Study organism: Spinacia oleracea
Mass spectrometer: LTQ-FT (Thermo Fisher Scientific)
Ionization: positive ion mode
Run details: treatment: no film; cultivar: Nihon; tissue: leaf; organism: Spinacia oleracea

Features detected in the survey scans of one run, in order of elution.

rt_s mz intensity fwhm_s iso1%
19 308.001 1.2e4 23 11
33 812.422 1.9e4 9 6
33 304.640 1.4e4 23 -
33 270.145 1.3e4 11 -
33 818.417 1.1e4 9 -
33 270.313 1.0e4 9 -
56 203.098 1.3e4 30 30
91 821.912 1.0e4 17 -
120 203.098 7.3e3 17 37
153 405.207 2.5e4 10 -
153 405.458 1.8e4 10 -
153 309.998 1.2e4 71 9
153 1362.272 1.1e4 10 -
153 270.146 8.0e3 10 34
153 203.098 7.5e3 25 -
171 308.001 9.6e3 20 15
181 203.098 9.5e3 49 -
191 614.248 8.7e3 15 -
191 552.824 8.0e3 21 -
191 789.740 7.0e3 15 -
206 405.207 2.1e4 10 -
206 812.420 1.6e4 10 -
206 405.458 1.4e4 10 -
206 309.998 1.3e4 38 17
206 308.001 1.3e4 63 -
206 304.640 1.3e4 23 24
206 1360.765 1.3e4 10 173
206 818.913 9.0e3 10 15
206 691.047 8.6e3 18 -
206 614.259 7.9e3 10 -
206 552.834 7.5e3 10 -
206 789.767 7.2e3 18 -
206 614.269 7.0e3 13 -
271 309.998 7.8e3 46 14
291 203.098 1.1e4 22 -
291 270.146 9.2e3 16 35
297 405.458 2.3e4 11 -
297 821.410 2.2e4 22 41
297 1360.771 1.3e4 14 169
297 308.001 1.3e4 84 11
297 818.418 8.6e3 11 91
297 829.395 8.0e3 11 97
297 270.313 7.8e3 16 -
338 203.098 1.0e4 39 -
338 270.146 8.9e3 11 -
338 270.313 7.2e3 11 -
347 309.998 9.4e3 42 10
347 405.207 7.8e3 10 -
347 304.640 7.1e3 13 -
372 552.829 2.7e4 13 -
372 148.060 2.7e4 9 -
372 789.748 2.3e4 13 -
372 425.256 1.9e4 13 -
372 502.572 1.8e4 15 -
372 921.368 1.8e4 13 -
372 460.692 1.7e4 15 -
372 368.556 1.1e4 9 -
376 691.053 2.2e4 19 -
376 258.110 2.1e4 11 -
376 614.262 1.7e4 19 -
376 425.265 9.9e3 26 -
378 722.236 1.7e4 9 -
378 235.180 1.5e4 19 22
378 921.390 1.2e4 19 -
378 540.613 1.1e4 18 -
378 405.010 1.0e4 9 -
378 414.046 8.1e3 18 -
379 789.768 1.6e4 19 -
379 652.231 1.4e4 9 -
379 1382.056 1.3e4 12 -
379 204.086 1.0e4 18 -
379 832.295 7.4e3 7 -
379 576.099 7.2e3 9 -
381 543.133 2.3e4 12 -
381 552.825 1.7e4 5 -
381 204.087 1.5e4 20 -
381 921.365 1.3e4 5 -
381 552.816 7.6e3 14 -
383 505.177 2.5e4 12 -
383 342.140 2.3e4 5 -
383 360.150 2.3e4 9 14
383 705.187 2.2e4 11 24
383 691.040 1.8e4 19 -
383 108.372 1.5e4 11 -
383 394.879 1.2e4 11 -
383 552.835 1.0e4 23 -
383 502.582 9.1e3 16 -
383 425.260 8.3e3 16 -
383 867.239 8.1e3 9 -
383 649.201 7.7e3 7 -
385 552.846 2.3e4 27 -
385 614.270 2.1e4 9 -
385 385.171 1.4e4 11 -
385 425.270 1.4e4 21 -
385 394.894 1.3e4 14 -
385 811.272 1.3e4 9 -
385 885.249 1.2e4 11 36
385 368.568 9.8e3 12 -
385 382.083 8.8e3 7 -
385 307.103 7.8e3 11 -
386 667.230 1.5e4 16 -
386 702.268 1.4e4 12 -
386 502.590 1.4e4 34 -
386 380.033 1.3e4 20 -
386 219.027 1.3e4 27 -
386 523.188 1.0e4 12 -
386 522.204 7.3e3 9 -
386 377.042 7.1e3 9 -
394 759.277 2.7e4 11 -
394 269.787 2.6e4 11 -
394 345.542 2.5e4 11 -
394 223.487 2.1e4 11 -
394 325.217 2.0e4 12 -
394 352.259 1.4e4 16 -
394 325.208 1.3e4 9 -
394 394.880 1.2e4 16 -
395 368.580 2.7e4 13 -
395 345.546 2.2e4 12 -
395 269.796 2.1e4 9 -
397 552.895 2.2e4 13 -
397 273.121 2.1e4 11 -
397 223.492 1.4e4 11 -
399 390.200 1.8e4 7 -
401 685.240 1.5e4 14 -
403 789.799 1.6e4 10 -
404 235.181 2.7e4 9 -
404 353.085 1.5e4 7 -
404 350.117 8.6e3 10 -
406 493.117 2.6e4 12 -
406 255.107 1.3e4 7 -
408 495.115 2.6e4 10 28
408 385.110 2.1e4 7 -
408 352.260 1.1e4 14 -
408 1139.655 1.1e4 12 53
409 614.266 1.5e4 5 -
409 402.161 9.8e3 5 -
411 552.845 2.6e4 9 -
411 614.251 2.6e4 5 -
411 597.225 2.6e4 7 -
411 921.389 2.0e4 12 -
411 502.588 2.0e4 7 -
411 460.706 1.8e4 11 -
411 394.893 1.8e4 9 -
411 425.268 1.8e4 9 -
411 981.476 1.4e4 11 71
411 368.567 1.3e4 12 -
411 425.263 1.2e4 12 -
411 285.118 1.2e4 8 -
411 364.269 7.7e3 7 -
413 614.279 2.1e4 29 -
413 1407.431 1.8e4 6 -
413 552.867 1.1e4 7 -
415 504.193 2.2e4 6 24
415 705.187 1.7e4 7 -
415 789.787 1.6e4 11 -
415 162.556 1.1e4 6 -
415 502.608 1.1e4 11 -
417 1198.416 2.8e4 15 98
417 289.092 1.9e4 13 -
417 1369.977 1.7e4 13 188
417 363.069 8.6e3 7 -
417 325.107 7.8e3 15 -
417 1451.005 7.5e3 15 -
418 162.556 1.9e4 11 -
418 811.273 1.8e4 15 -
418 344.127 1.7e4 11 -
418 614.301 1.4e4 11 -
418 204.087 1.3e4 11 -
418 1117.892 1.3e4 9 76
418 235.179 1.3e4 16 -
418 384.150 8.8e3 11 -
420 204.086 1.0e4 14 -
420 1288.951 9.4e3 9 -
420 307.103 8.3e3 13 -
422 361.134 1.2e4 15 -
422 413.177 1.1e4 15 -
422 342.140 9.9e3 7 -
424 1065.314 2.7e4 10 50
424 1045.389 1.2e4 10 47
424 1407.431 1.2e4 10 -
424 1279.444 9.5e3 13 100
424 1027.857 8.1e3 15 -
424 1387.507 7.4e3 10 -
426 684.257 1.1e4 11 32
426 225.061 7.7e3 19 -
426 692.234 7.0e3 13 -
428 1009.348 2.7e4 10 58
428 1206.438 1.7e4 11 41
428 1108.385 1.5e4 8 -
428 1189.913 1.4e4 8 -
428 342.620 1.0e4 8 -
428 1360.470 7.5e3 10 -
430 1047.304 2.3e4 11 36
430 1227.370 1.5e4 11 54
430 1026.374 1.3e4 11 -
430 242.087 8.8e3 13 -
432 614.260 2.3e4 18 -
432 666.176 1.6e4 11 -
434 263.017 2.0e4 13 -
434 1139.656 1.6e4 9 46
